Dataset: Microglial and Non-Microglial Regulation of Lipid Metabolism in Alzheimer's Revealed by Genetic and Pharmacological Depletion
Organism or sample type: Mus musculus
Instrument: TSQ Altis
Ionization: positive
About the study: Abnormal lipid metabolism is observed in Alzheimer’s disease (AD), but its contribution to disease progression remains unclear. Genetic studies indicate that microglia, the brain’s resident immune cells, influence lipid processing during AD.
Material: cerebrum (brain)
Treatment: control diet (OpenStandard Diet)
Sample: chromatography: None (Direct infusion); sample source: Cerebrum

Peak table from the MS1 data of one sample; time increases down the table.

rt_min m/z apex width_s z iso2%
5.33 982.5 1.6e5 6 - -
5.33 747.9 1.6e5 6 - -
5.33 621.4 1.4e5 10 - -
5.34 787.8 2.5e5 7 - -
5.34 969.8 2.1e5 4 - -
5.34 969.0 1.7e5 3 - -
5.34 707.7 1.5e5 6 - -
5.34 706.4 1.5e5 4 - -
5.36 763.6 3.2e5 4 - -
5.36 821.6 2.4e5 3 - -
5.36 661.5 1.9e5 10 - -
5.36 893.7 1.8e5 6 1 -
5.36 894.3 1.7e5 6 - -
5.36 892.3 1.5e5 3 - -
5.36 663.5 1.5e5 6 - -
5.37 813.6 1.0e6 3 - -
5.37 724.3 4.3e5 6 1 28
5.37 673.4 1.8e5 8 - -
5.38 792.2 4.5e5 4 - -
5.38 746.6 3.8e5 4 - -
5.38 786.6 3.0e5 3 - -
5.38 641.4 2.7e5 6 - -
5.38 640.4 2.3e5 4 - -
5.38 701.5 2.2e5 4 1 -
5.38 639.1 2.2e5 3 - -
5.38 704.5 1.8e5 4 - -
5.38 703.5 1.7e5 3 - -
5.38 639.6 1.6e5 6 - -
5.38 941.7 1.4e5 6 - -
5.40 601.5 6.0e5 3 1 -
5.40 600.4 3.5e5 3 - -
5.40 825.6 3.1e5 5 1 -
5.40 749.6 1.6e5 8 - -
5.41 659.4 5.9e5 3 - -
5.41 657.4 2.4e5 6 - -
5.41 658.6 2.1e5 5 - -
5.41 966.1 1.5e5 6 - -
5.42 791.6 6.2e5 5 - -
5.42 651.4 3.0e5 5 1 -
5.42 652.3 2.6e5 5 - -
5.42 653.5 2.3e5 4 - -
5.42 761.8 1.6e5 7 - -
5.42 861.6 1.4e5 11 - -
5.44 832.3 3.6e5 4 - -
5.44 647.7 3.2e5 6 - -
5.44 647.1 3.1e5 5 - -
5.44 648.5 2.8e5 3 - -
5.44 649.5 2.1e5 3 1 -
5.45 858.7 3.4e5 3 1 -
5.45 823.6 2.3e5 4 - -
5.45 856.7 2.1e5 6 - -
5.45 611.5 2.0e5 6 - -
5.45 745.6 2.0e5 9 - -
5.45 968.7 1.4e5 5 - -
5.46 754.4 6.9e5 3 - -
5.46 756.6 3.9e5 3 1 -
5.46 755.9 2.3e5 6 - -
5.46 691.5 1.8e5 4 - -
5.46 906.7 1.4e5 6 1 -
5.48 723.5 6.5e5 3 - -
5.48 760.6 4.8e5 6 - -
5.48 761.5 3.9e5 3 - -
5.48 762.6 3.8e5 3 - -
5.48 862.7 2.2e5 5 1 -
5.48 995.9 1.8e5 3 1 -
5.48 943.0 1.4e5 3 - -
5.49 746.3 2.9e5 14 - -
5.49 748.4 2.5e5 10 - -
5.49 851.5 2.3e5 3 - -
5.49 852.7 2.3e5 4 1 -
5.49 854.6 2.1e5 5 - -
5.49 689.4 1.9e5 5 - -
5.49 852.2 1.4e5 6 - -
5.50 782.5 1.0e6 6 1 29
5.50 749.2 2.0e5 6 - -
5.50 707.5 1.9e5 5 - -
5.50 905.6 1.6e5 9 - -
5.50 778.9 1.6e5 15 - -
5.50 666.6 1.4e5 5 - -
5.50 872.3 1.4e5 6 - -
5.52 758.6 3.4e5 7 - -
5.52 759.6 3.3e5 6 - -
5.52 925.7 3.1e5 4 1 -
5.52 804.3 2.8e5 6 - -
5.52 627.5 2.2e5 5 - -
5.53 805.6 3.5e5 4 - -
5.53 948.0 1.5e5 6 - -
5.53 948.7 1.4e5 3 - -
5.53 893.9 1.4e5 6 - -
5.54 818.6 5.7e5 3 1 -
5.54 820.6 4.8e5 6 - -
5.54 824.1 1.3e5 11 - -
5.56 911.8 2.0e5 6 1 -
5.56 611.5 1.9e5 3 - -
5.56 732.3 1.8e5 4 - -
5.56 615.4 1.6e5 16 - -
5.56 953.1 1.4e5 6 1 -
5.56 616.4 1.4e5 4 - -
5.57 679.4 4.6e5 6 - -
5.57 677.3 2.6e5 4 - -
